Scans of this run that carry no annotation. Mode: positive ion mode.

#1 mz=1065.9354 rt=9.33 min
Ion m/z	I(rel) [%]
149.023	11
167.033	3
261.149	2
279.158	7
360.351	4
391.284	100
575.504	3
589.483	3
599.503	3
613.481	5
640.627	62
641.587	3
658.639	2
675.665	24
869.725	7
886.747	13
1048.865	4
1065.939	24

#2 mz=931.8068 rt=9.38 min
Ion m/z	I(rel) [%]
59.063	3
184.074	5
275.199	1
463.379	8
465.394	9
489.395	1
573.492	1
575.509	1
601.517	7
603.533	2
604.535	2
614.494	1
631.490	2
632.495	5
680.618	14
745.638	1
762.602	36
762.660	19
800.650	1
896.761	3
914.749	2
931.796	100

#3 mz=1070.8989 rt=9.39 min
Ion m/z	I(rel) [%]
184.073	3
413.267	50
604.537	2
631.493	2
632.495	4
663.453	4
680.473	2
680.621	52
762.601	2
800.638	2
896.747	4
914.742	2
914.782	2
931.626	2
931.672	2
931.797	76
1070.885	100

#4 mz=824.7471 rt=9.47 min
Ion m/z	I(rel) [%]
184.073	7
264.269	22
502.498	20
520.508	3
765.584	3
806.568	2
806.738	100
824.747	47

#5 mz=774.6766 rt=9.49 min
Ion m/z	I(rel) [%]
88.112	18
184.073	3
341.209	11
369.348	3
370.353	3
687.567	4
707.276	2
709.550	90
709.626	8
756.543	2
774.672	100

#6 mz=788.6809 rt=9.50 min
Ion m/z	I(rel) [%]
102.127	3
184.072	35
185.075	3
489.392	16
491.408	21
493.423	1
517.422	1
573.490	2
575.500	3
599.503	3
601.516	35
687.564	1
709.548	5
771.646	5
774.602	2
774.672	25
786.150	1
788.670	100

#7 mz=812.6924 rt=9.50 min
Ion m/z	I(rel) [%]
121.101	3
123.117	3
135.117	4
149.132	6
163.148	4
177.163	4
184.073	4
189.163	3
197.081	100
203.179	3
217.195	3
231.101	4
237.112	8
251.127	4
263.128	5
599.555	4
645.486	3
713.549	4
763.602	3
777.617	10
788.613	6
795.629	73

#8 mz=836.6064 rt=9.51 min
Ion m/z	I(rel) [%]
135.116	1
149.132	1
161.133	1
169.088	1
177.163	1
182.056	1
184.072	14
189.163	1
197.081	25
203.178	1
217.194	1
221.119	1
231.102	2
237.110	2
251.126	2
263.127	2
575.498	1
763.615	1
777.612	5
795.625	14
812.635	13
836.607	100

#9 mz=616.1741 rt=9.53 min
Ion m/z	I(rel) [%]
163.113	1
165.090	6
165.110	1
191.106	2
205.122	1
233.153	1
279.094	2
373.338	1
429.215	1
429.244	2
429.321	1
429.371	30
557.163	14
581.382	1
599.429	1
614.203	1
616.176	100

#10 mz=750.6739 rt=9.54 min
Ion m/z	I(rel) [%]
88.113	28
295.231	2
369.349	11
382.347	1
495.262	1
557.163	1
580.544	3
616.173	13
663.454	5
663.523	1
663.565	5
676.235	3
721.477	20
721.530	2
721.621	61
733.607	2
750.673	100

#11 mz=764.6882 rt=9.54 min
Ion m/z	I(rel) [%]
102.128	13
184.073	5
185.075	2
369.351	3
493.415	3
547.468	4
557.165	3
575.497	4
579.533	5
616.171	8
617.181	14
669.550	4
676.220	4
721.482	9
721.619	32
750.415	3
750.557	43
750.673	100
764.683	35

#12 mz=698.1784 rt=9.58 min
Ion m/z	I(rel) [%]
215.179	4
241.196	3
367.337	26
369.353	21
383.330	15
385.346	5
413.266	27
464.361	4
498.154	5
521.139	11
594.162	15
609.395	5
612.178	5
638.151	10
641.207	3
656.165	100
665.454	5
665.481	5
682.552	6
682.623	56
682.683	6
698.178	60

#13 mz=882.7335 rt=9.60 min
Ion m/z	I(rel) [%]
88.113	2
184.073	15
786.599	100
882.730	29

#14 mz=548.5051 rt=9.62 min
Ion m/z	I(rel) [%]
107.049	11
149.059	46
163.114	13
167.071	26
205.122	6
251.046	8
307.112	8
363.169	16
419.227	18
419.352	93
428.307	4
451.368	5
475.291	39
475.412	93
489.245	4
492.319	13
492.403	100
492.456	4
531.402	10
531.477	9
531.493	8
548.503	70

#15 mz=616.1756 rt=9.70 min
Ion m/z	I(rel) [%]
175.134	1
478.391	14
537.161	1
537.393	20
537.441	1
537.516	1
557.165	9
598.159	1
614.197	1
616.176	100

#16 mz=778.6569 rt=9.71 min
Ion m/z	I(rel) [%]
184.075	4
239.057	3
255.053	2
271.051	7
479.305	3
481.434	2
491.341	18
507.342	4
522.521	4
561.476	3
579.529	7
616.177	6
617.177	7
731.576	4
743.619	53
758.571	98
760.752	4
761.637	23
771.533	3
771.644	30
771.696	3
778.659	100

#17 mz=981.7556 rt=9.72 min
Ion m/z	I(rel) [%]
291.232	6
292.233	3
571.471	3
595.472	3
597.484	3
599.504	3
601.520	9
603.534	3
615.499	2
617.513	8
619.529	5
621.491	2
655.491	4
656.497	8
806.565	5
881.758	4
899.709	2
899.770	6
916.736	67
964.731	100
981.761	43

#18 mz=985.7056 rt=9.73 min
Ion m/z	I(rel) [%]
291.231	2
292.235	1
347.258	1
655.487	2
656.495	4
677.476	2
916.732	3
916.802	2
964.729	44
981.283	1
981.764	16
985.709	100

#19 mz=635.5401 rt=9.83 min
Ion m/z	I(rel) [%]
149.096	3
163.113	4
165.091	21
175.115	2
177.089	3
189.163	3
191.107	3
205.124	6
215.141	2
243.208	3
249.183	6
303.267	2
369.350	44
373.306	3
383.329	17
411.363	3
429.237	3
429.370	100
430.455	2
493.472	3
591.555	3
635.535	31

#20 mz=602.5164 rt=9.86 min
Ion m/z	I(rel) [%]
88.112	100
90.041	5
212.116	41
427.302	7
602.516	34

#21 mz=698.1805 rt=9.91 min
Ion m/z	I(rel) [%]
147.117	2
233.221	2
243.211	2
279.231	2
297.247	3
367.337	8
369.352	100
385.350	6
594.172	2
626.163	2
638.142	2
656.166	28
665.587	2
682.622	28
698.179	23

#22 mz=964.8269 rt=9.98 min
Ion m/z	I(rel) [%]
88.113	13
203.179	3
269.225	3
287.235	2
337.273	10
361.274	2
575.500	1
597.482	2
599.501	19
601.521	1
623.500	55
625.519	2
647.500	18
649.516	2
651.534	1
653.548	4
909.729	1
927.738	6
944.769	9
947.768	2
964.825	100

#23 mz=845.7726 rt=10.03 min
Ion m/z	I(rel) [%]
261.222	2
263.237	3
545.454	6
546.459	12
547.471	54
548.476	100
549.486	13
550.490	24
571.471	10
572.475	23
573.488	20
574.491	49
575.502	8
576.506	20
599.502	20
600.507	53
601.518	5
602.521	12
810.703	6
828.715	51
843.024	4

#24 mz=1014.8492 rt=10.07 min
Ion m/z	I(rel) [%]
88.113	10
325.212	3
599.504	3
639.488	2
639.506	2
901.720	2
902.722	3
903.726	24
925.724	100
925.799	5
926.717	2
927.721	2
927.752	3
941.722	4
985.710	29
985.801	51
997.706	3
1014.845	90

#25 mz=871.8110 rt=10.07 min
Ion m/z	I(rel) [%]
243.211	2
261.221	4
262.225	2
263.238	3
337.273	3
571.472	6
572.475	13
573.487	57
574.490	100
575.502	29
576.506	57
597.489	17
598.492	40
599.504	30
600.506	66
601.520	4
602.523	9
836.720	8
854.730	73
868.957	5

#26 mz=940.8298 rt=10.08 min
Ion m/z	I(rel) [%]
59.063	1
88.113	19
577.517	3
629.551	2
901.727	17
937.727	3
937.795	49
940.824	100

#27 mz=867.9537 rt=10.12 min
Ion m/z	I(rel) [%]
88.115	17
135.114	12
184.074	32
213.166	10
215.178	22
239.184	19
257.189	42
523.481	9
562.774	12
563.799	81
564.795	67
565.805	58
566.519	8
569.457	53
577.520	88
578.516	34
603.535	21
611.865	14
611.878	71
612.877	42
833.598	10
851.704	100

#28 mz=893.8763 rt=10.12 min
Ion m/z	I(rel) [%]
88.114	15
547.472	14
549.483	100
563.799	18
564.801	23
573.485	20
575.499	16
577.516	19
603.527	17
621.492	21
623.498	18
806.564	46
846.675	49
851.713	21
858.699	21
867.688	51
867.749	64
867.816	16
868.253	56
868.729	70
876.718	35
877.721	22

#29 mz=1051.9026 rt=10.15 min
Ion m/z	I(rel) [%]
184.074	13
600.510	1
601.508	1
625.513	1
626.522	2
627.524	2
769.657	1
795.674	2
907.768	2
924.791	12
925.724	1
1033.919	2
1051.915	100

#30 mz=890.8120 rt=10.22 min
Ion m/z	I(rel) [%]
88.113	4
263.236	4
573.486	48
575.501	100
577.518	21
599.501	49
601.516	57
855.741	9
890.804	56

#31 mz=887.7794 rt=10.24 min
Ion m/z	I(rel) [%]
59.063	13
184.073	1
551.485	1
563.525	2
581.831	6
582.840	10
583.842	5
587.518	1
588.493	1
589.512	1
590.506	2
591.512	2
600.498	1
601.508	2
613.886	2
613.908	2
614.888	8
615.893	2
786.602	11
869.849	4
887.773	100

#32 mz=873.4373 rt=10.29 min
Ion m/z	I(rel) [%]
245.226	2
261.221	3
263.237	6
264.241	2
313.274	3
337.274	3
573.488	21
574.491	25
575.501	100
576.504	83
577.518	13
578.522	15
599.502	78
600.505	73
601.518	16
602.522	22
838.737	6
855.744	12
856.745	63
870.973	5

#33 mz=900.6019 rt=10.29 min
Ion m/z	I(rel) [%]
263.237	4
264.240	2
265.251	2
339.288	2
599.503	29
600.507	57
601.512	100
602.521	81
603.524	73
604.539	4
605.540	4
865.756	6
881.756	2
882.762	6
883.765	65
897.904	4

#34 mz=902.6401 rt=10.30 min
Ion m/z	I(rel) [%]
263.238	2
264.241	2
265.247	2
599.503	12
600.507	41
601.513	72
602.522	92
603.526	100
604.530	31
605.531	19
865.756	2
883.767	16
884.770	3
885.770	20
900.792	8

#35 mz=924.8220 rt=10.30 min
Ion m/z	I(rel) [%]
314.257	8
575.504	34
576.508	97
577.512	100
578.523	39
579.526	34
599.504	31
601.520	39
602.522	28
603.526	30
624.508	16
625.517	51
626.523	18
627.534	99
649.519	6
650.523	26
651.526	34
889.759	9
902.798	6
907.772	100
913.796	20
921.826	12

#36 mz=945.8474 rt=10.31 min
Ion m/z	I(rel) [%]
88.113	11
575.506	16
576.506	58
577.512	56
578.522	21
579.526	22
599.503	23
601.518	28
602.524	15
603.527	16
624.506	10
625.517	35
626.523	12
627.533	68
649.522	4
650.523	16
651.527	24
653.541	4
889.755	6
907.770	33
924.793	100
945.860	77

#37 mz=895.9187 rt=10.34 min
Ion m/z	I(rel) [%]
184.073	3
239.237	3
313.272	3
535.471	9
537.487	35
549.487	6
551.503	28
561.488	43
563.501	8
575.503	45
577.517	10
589.516	3
599.508	5
623.505	14
808.582	3
817.730	3
834.600	22
834.752	100
835.599	2
879.742	8

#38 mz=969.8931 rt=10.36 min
Ion m/z	I(rel) [%]
88.113	100
89.117	9
903.744	3
939.812	85

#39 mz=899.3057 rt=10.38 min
Ion m/z	I(rel) [%]
203.179	5
269.227	5
287.237	9
288.240	3
313.274	7
339.290	8
575.504	17
576.507	12
577.519	100
578.523	65
599.504	33
600.508	25
601.519	20
602.523	14
603.535	8
604.538	6
625.520	28
626.524	24
864.751	3
881.761	13
882.763	30
896.901	3

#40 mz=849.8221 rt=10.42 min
Ion m/z	I(rel) [%]
239.237	2
263.237	2
313.273	2
549.486	44
550.489	54
551.501	36
552.505	47
575.500	89
576.504	100
577.517	35
578.520	48
603.533	7
604.538	15
832.745	6
847.050	4

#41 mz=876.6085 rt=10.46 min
Ion m/z	I(rel) [%]
263.237	3
264.240	3
265.251	3
369.353	2
575.501	39
576.504	93
577.508	100
578.519	80
579.522	70
601.518	32
602.520	96
603.523	91
604.536	12
605.539	13
841.752	4
858.757	2
859.764	29
873.977	5

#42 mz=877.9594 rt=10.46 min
Ion m/z	I(rel) [%]
264.240	2
575.501	11
576.506	50
577.510	98
578.516	100
579.525	74
580.528	43
601.517	9
602.521	46
603.525	88
604.529	67
605.539	8
606.541	6
842.755	2
860.767	19
874.980	3

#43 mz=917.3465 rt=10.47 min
Ion m/z	I(rel) [%]
601.515	5
603.530	4
611.878	9
612.883	96
613.891	63
614.894	6
917.341	100

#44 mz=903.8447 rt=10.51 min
Ion m/z	I(rel) [%]
369.352	8
578.518	2
579.524	2
600.503	3
601.514	16
602.521	53
603.525	100
604.530	99
605.540	52
606.543	39
629.540	3
630.542	3
868.770	4
886.783	28
900.904	2

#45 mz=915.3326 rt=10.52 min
Ion m/z	I(rel) [%]
609.864	3
610.872	30
611.878	33
612.884	18
613.890	7
614.892	1
906.758	18
907.760	3
912.404	1
915.332	100

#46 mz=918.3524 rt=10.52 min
Ion m/z	I(rel) [%]
611.878	3
612.885	11
613.890	95
614.897	10
915.332	3
918.349	100

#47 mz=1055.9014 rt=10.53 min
Ion m/z	I(rel) [%]
184.072	2
421.201	4
477.260	6
533.324	4
613.891	4
757.608	14
785.602	50
944.774	7
944.859	100
945.374	2
1055.905	50

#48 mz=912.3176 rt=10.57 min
Ion m/z	I(rel) [%]
591.535	6
608.858	2
609.864	2
905.757	100
912.314	11

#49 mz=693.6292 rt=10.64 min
Ion m/z	I(rel) [%]
135.117	2
147.117	3
148.121	2
161.132	3
162.136	3
369.353	36
370.356	100
371.360	91
372.363	34
676.604	2
693.629	40

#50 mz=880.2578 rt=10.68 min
Ion m/z	I(rel) [%]
266.256	2
576.510	3
577.517	33
578.521	55
579.525	100
580.528	86
581.534	15
582.545	3
603.535	4
604.538	27
605.541	60
606.544	57
607.551	8
862.785	4

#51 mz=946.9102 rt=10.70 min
Ion m/z	I(rel) [%]
88.115	100
599.502	3
881.756	95
943.837	4

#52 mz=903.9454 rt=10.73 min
Ion m/z	I(rel) [%]
265.254	2
575.504	3
576.507	4
577.519	4
578.523	6
601.520	29
602.523	49
603.534	82
604.537	100
605.552	29
606.554	43
629.551	5
630.555	10
868.784	2
886.794	18
900.921	4

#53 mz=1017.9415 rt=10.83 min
Ion m/z	I(rel) [%]
161.132	1
243.211	1
369.351	48
575.505	5
577.518	5
589.516	4
591.534	19
593.550	6
603.536	11
605.552	1
617.549	9
647.574	1
649.591	1
737.692	2
890.816	44
1017.933	100

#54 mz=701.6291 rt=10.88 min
Ion m/z	I(rel) [%]
147.116	3
161.133	3
243.210	3
273.258	2
301.289	2
383.368	100
397.383	3
680.632	11
701.623	16

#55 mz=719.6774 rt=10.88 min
Ion m/z	I(rel) [%]
161.132	2
369.352	8
370.355	10
397.383	70
398.387	100
701.618	2
702.625	2

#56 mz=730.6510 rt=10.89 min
Ion m/z	I(rel) [%]
327.231	3
383.366	62
397.379	3
398.385	5
723.603	100
730.645	16

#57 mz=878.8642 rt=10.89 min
Ion m/z	I(rel) [%]
551.502	3
577.518	97
579.533	82
605.549	100
861.788	2

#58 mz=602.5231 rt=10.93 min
Ion m/z	I(rel) [%]
88.114	26
183.098	3
212.120	6
363.176	16
475.299	24
478.390	63
492.289	4
492.406	100
602.516	62

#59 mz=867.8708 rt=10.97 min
Ion m/z	I(rel) [%]
579.533	71
580.536	100

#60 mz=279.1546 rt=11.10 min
Ion m/z	I(rel) [%]
88.113	13
98.976	46
116.986	19
121.031	5
134.997	11
149.024	100
153.005	6
158.016	4
158.997	8
159.031	8
173.052	8
177.008	24
177.045	33
195.018	36
195.053	26
201.046	9
205.086	9
219.057	33
219.094	7
237.067	22
237.104	8
279.156	5

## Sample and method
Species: Mus musculus
Preparation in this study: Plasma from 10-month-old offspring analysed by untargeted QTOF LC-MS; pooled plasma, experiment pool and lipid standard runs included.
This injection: time: 10 months; material: plasma; treatment: maternal Western diet plus BPA
Title: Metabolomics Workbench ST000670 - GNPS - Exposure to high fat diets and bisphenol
